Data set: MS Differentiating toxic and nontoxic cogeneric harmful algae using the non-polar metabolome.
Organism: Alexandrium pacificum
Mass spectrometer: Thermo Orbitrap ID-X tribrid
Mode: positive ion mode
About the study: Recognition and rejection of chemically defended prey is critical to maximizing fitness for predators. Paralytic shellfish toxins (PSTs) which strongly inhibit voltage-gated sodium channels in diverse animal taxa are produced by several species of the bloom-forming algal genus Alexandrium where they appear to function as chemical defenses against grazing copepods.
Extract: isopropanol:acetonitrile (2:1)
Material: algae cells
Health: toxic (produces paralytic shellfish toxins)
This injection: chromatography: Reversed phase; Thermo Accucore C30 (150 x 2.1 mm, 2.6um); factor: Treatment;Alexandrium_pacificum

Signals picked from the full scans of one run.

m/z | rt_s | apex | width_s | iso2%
802.619 | 256 | 1.6e6 | 4 | 18
1271.940 | 256 | 1.5e6 | 4 | 39
625.551 | 256 | 8.1e5 | 4 | -
1297.955 | 256 | 6.4e5 | 5 | 51
775.533 | 257 | 3.7e6 | 4 | 14
1347.971 | 257 | 3.0e6 | 4 | 62
707.536 | 257 | 2.5e6 | 5 | -
784.630 | 257 | 1.7e6 | 4 | 18
587.467 | 257 | 1.6e6 | 4 | -
701.454 | 257 | 1.4e6 | 5 | -
632.525 | 257 | 1.4e6 | 6 | -
798.609 | 257 | 7.6e5 | 4 | -
173.448 | 257 | 7.4e5 | 10 | -
569.456 | 257 | 6.9e5 | 4 | -
492.405 | 257 | 6.3e5 | 8 | -
924.693 | 258 | 8.9e5 | 5 | -
778.560 | 258 | 7.7e5 | 5 | -
970.683 | 258 | 3.4e6 | 4 | 19
768.635 | 258 | 2.3e6 | 5 | 13
690.507 | 258 | 1.7e6 | 5 | 10
827.600 | 258 | 6.8e5 | 4 | -
1352.041 | 259 | 8.4e5 | 4 | 50
728.525 | 259 | 6.4e5 | 9 | -
810.573 | 259 | 1.1e6 | 4 | -
651.567 | 260 | 1.8e6 | 6 | -
602.514 | 260 | 7.1e5 | 4 | -
694.505 | 260 | 9.9e5 | 3 | -
668.619 | 260 | 9.5e5 | 4 | -
633.524 | 261 | 1.3e6 | 3 | -
675.571 | 261 | 1.9e6 | 3 | -
689.586 | 261 | 1.1e6 | 3 | -
478.389 | 261 | 1.1e6 | 18 | -
588.466 | 262 | 4.2e6 | 4 | -
828.635 | 262 | 2.1e6 | 4 | 15
1402.057 | 262 | 1.3e6 | 3 | 66
718.541 | 262 | 1.1e6 | 4 | -
778.619 | 262 | 6.0e5 | 5 | -
534.452 | 262 | 1.4e6 | 4 | -
708.520 | 262 | 7.0e5 | 5 | -
803.484 | 262 | 6.6e5 | 7 | -
678.587 | 262 | 6.2e5 | 4 | -
1448.003 | 263 | 4.1e6 | 4 | 46
737.502 | 263 | 3.9e6 | 8 | -
695.504 | 264 | 2.8e6 | 4 | -
715.566 | 264 | 1.6e6 | 4 | -
800.619 | 264 | 1.2e6 | 3 | -
762.573 | 264 | 9.2e5 | 6 | -
642.509 | 264 | 6.3e5 | 3 | -
894.682 | 264 | 3.2e6 | 4 | 19
1443.047 | 264 | 1.6e6 | 4 | 57
674.535 | 264 | 1.5e6 | 6 | -
579.510 | 264 | 1.2e6 | 6 | -
677.583 | 264 | 1.2e6 | 4 | -
814.635 | 264 | 1.2e6 | 5 | -
626.536 | 264 | 9.9e5 | 8 | -
392.288 | 264 | 7.2e5 | 29 | -
698.539 | 264 | 7.2e5 | 4 | -
173.449 | 265 | 1.1e6 | 6 | -
701.586 | 265 | 1.0e6 | 6 | -
545.457 | 265 | 2.4e6 | 6 | -
751.470 | 265 | 1.6e6 | 8 | -
1303.021 | 265 | 1.6e6 | 3 | 35
592.650 | 265 | 1.3e6 | 5 | -
659.539 | 265 | 6.2e5 | 6 | -
614.481 | 266 | 4.4e6 | 4 | -
1297.956 | 266 | 2.1e6 | 6 | 47
1002.739 | 266 | 1.6e6 | 5 | 36
677.619 | 266 | 1.3e6 | 4 | -
635.572 | 266 | 1.1e6 | 4 | -
173.448 | 266 | 9.6e5 | 8 | -
960.692 | 266 | 8.2e5 | 4 | -
679.491 | 266 | 8.0e5 | 10 | -
563.467 | 266 | 2.8e6 | 6 | -
1325.003 | 266 | 1.4e6 | 4 | 52
335.258 | 266 | 6.5e5 | 5 | -
627.507 | 267 | 1.1e6 | 3 | -
1072.699 | 267 | 1.0e6 | 4 | -
1016.755 | 267 | 9.3e5 | 5 | -
761.677 | 267 | 4.2e6 | 6 | 20
605.525 | 267 | 3.6e6 | 10 | -
1147.909 | 267 | 2.8e6 | 4 | 37
1180.021 | 267 | 1.9e6 | 3 | 23
650.583 | 267 | 1.1e6 | 3 | 18
594.509 | 267 | 1.0e6 | 5 | -
745.558 | 267 | 6.6e5 | 6 | -
631.491 | 267 | 6.4e5 | 3 | -
289.216 | 268 | 2.1e6 | 9 | -
733.645 | 268 | 1.5e6 | 5 | 14
1174.956 | 268 | 1.4e6 | 4 | 29
608.525 | 268 | 1.2e6 | 7 | -
775.549 | 268 | 1.1e6 | 4 | -
679.562 | 268 | 9.3e5 | 6 | -
577.519 | 268 | 8.1e5 | 4 | -
749.533 | 268 | 6.6e5 | 4 | -
1171.909 | 268 | 6.4e5 | 4 | 49
540.535 | 268 | 6.2e5 | 8 | -
801.607 | 269 | 1.8e6 | 6 | -
562.483 | 269 | 1.3e6 | 4 | -
603.535 | 269 | 1.3e6 | 4 | 27
566.478 | 269 | 9.5e5 | 4 | -
604.530 | 269 | 7.4e5 | 4 | -
825.549 | 269 | 2.7e6 | 3 | -
771.573 | 269 | 1.4e6 | 4 | -
705.578 | 269 | 1.1e6 | 3 | -
685.480 | 269 | 1.1e6 | 3 | -
691.562 | 269 | 7.4e5 | 3 | -
912.635 | 269 | 6.3e5 | 6 | -
632.504 | 269 | 6.1e5 | 3 | -
661.480 | 270 | 3.8e6 | 3 | -
606.509 | 270 | 2.3e6 | 3 | -
846.609 | 270 | 1.3e6 | 4 | 22
797.530 | 270 | 1.3e6 | 3 | -
828.578 | 270 | 1.1e6 | 3 | 23
1197.924 | 270 | 1.1e6 | 5 | 25
611.465 | 270 | 1.0e6 | 3 | -
662.536 | 270 | 9.0e5 | 4 | -
896.640 | 270 | 8.5e5 | 5 | -
684.556 | 270 | 6.3e5 | 4 | -
592.494 | 270 | 2.2e6 | 3 | -
694.541 | 270 | 1.3e6 | 4 | -
369.352 | 270 | 1.3e6 | 6 | -
597.449 | 270 | 9.7e5 | 3 | -
639.498 | 270 | 7.6e5 | 3 | -
668.525 | 271 | 2.7e6 | 5 | -
1224.972 | 271 | 1.3e6 | 3 | 36
1273.955 | 271 | 6.4e5 | 3 | -
1221.924 | 271 | 3.5e6 | 4 | 32
640.530 | 271 | 1.3e6 | 5 | 16
606.529 | 271 | 1.2e6 | 6 | -
725.518 | 271 | 9.8e5 | 4 | -
687.496 | 271 | 6.5e5 | 3 | -
651.439 | 272 | 2.3e6 | 7 | 14
569.457 | 272 | 1.0e6 | 6 | -
780.577 | 272 | 8.2e5 | 4 | -
587.467 | 272 | 1.3e6 | 5 | -
653.523 | 272 | 8.2e5 | 7 | -
618.509 | 272 | 6.9e5 | 9 | -
720.562 | 273 | 4.1e6 | 4 | 9
750.586 | 273 | 2.9e6 | 5 | 11
631.540 | 273 | 2.8e6 | 7 | -
850.617 | 273 | 2.0e6 | 6 | 16
1363.060 | 273 | 8.2e5 | 4 | 51
1242.985 | 273 | 1.3e6 | 4 | 44
311.237 | 273 | 1.2e6 | 5 | -
313.274 | 273 | 1.0e6 | 6 | -
1250.950 | 273 | 8.6e5 | 7 | -
848.588 | 273 | 6.2e5 | 4 | -
424.451 | 275 | 1.1e6 | 6 | -
676.599 | 275 | 6.9e5 | 8 | -
751.533 | 276 | 4.6e6 | 4 | 10
736.609 | 276 | 2.6e6 | 4 | 13
610.184 | 276 | 1.4e6 | 4 | 22
774.609 | 276 | 1.0e6 | 4 | -
339.289 | 276 | 7.1e5 | 4 | -
706.541 | 276 | 6.6e5 | 5 | -
754.619 | 277 | 4.6e6 | 4 | 11
717.651 | 277 | 1.3e6 | 4 | 15
780.635 | 277 | 8.0e5 | 8 | -
661.480 | 278 | 2.8e6 | 7 | 11
1129.685 | 278 | 2.5e6 | 6 | 29
684.556 | 278 | 1.5e6 | 5 | 10
830.593 | 278 | 1.1e6 | 5 | 15
858.624 | 278 | 6.5e5 | 5 | -
761.512 | 278 | 8.9e5 | 5 | -
900.671 | 278 | 6.5e5 | 5 | 24
806.614 | 279 | 1.5e6 | 4 | 13
784.588 | 279 | 1.3e6 | 5 | 15
478.389 | 279 | 1.3e6 | 10 | -
759.567 | 280 | 7.1e5 | 4 | -
958.677 | 281 | 1.2e6 | 8 | 21
637.480 | 281 | 1.1e6 | 6 | -
1028.755 | 281 | 9.1e5 | 7 | 32
934.677 | 281 | 8.9e5 | 4 | -
1004.755 | 281 | 7.3e5 | 4 | 25
709.573 | 281 | 6.4e5 | 8 | -
1042.771 | 281 | 6.2e5 | 7 | 31
986.708 | 281 | 8.0e5 | 6 | -
707.703 | 282 | 2.4e6 | 7 | 12
550.629 | 282 | 1.9e6 | 5 | -
586.519 | 282 | 3.5e6 | 5 | 8
626.512 | 283 | 1.8e6 | 4 | 9
1047.877 | 283 | 3.3e6 | 3 | 28
749.677 | 283 | 1.7e6 | 6 | 12
949.605 | 283 | 1.2e6 | 4 | 32
495.441 | 283 | 6.4e5 | 4 | -
1054.653 | 284 | 2.8e6 | 7 | 26
530.478 | 284 | 1.1e6 | 4 | -
602.481 | 285 | 1.9e6 | 4 | -
647.539 | 285 | 1.1e6 | 4 | -
689.586 | 285 | 9.9e5 | 4 | -
987.904 | 285 | 8.6e5 | 4 | 31
775.692 | 285 | 3.5e6 | 6 | 20
780.575 | 285 | 3.0e6 | 6 | 9
556.605 | 285 | 9.5e5 | 2 | -
1123.909 | 286 | 9.7e5 | 4 | 23
475.460 | 286 | 1.7e6 | 5 | -
497.515 | 286 | 1.3e6 | 6 | -
993.053 | 286 | 1.2e6 | 4 | 23
498.536 | 287 | 3.7e6 | 6 | 5
843.755 | 287 | 2.0e6 | 6 | 17
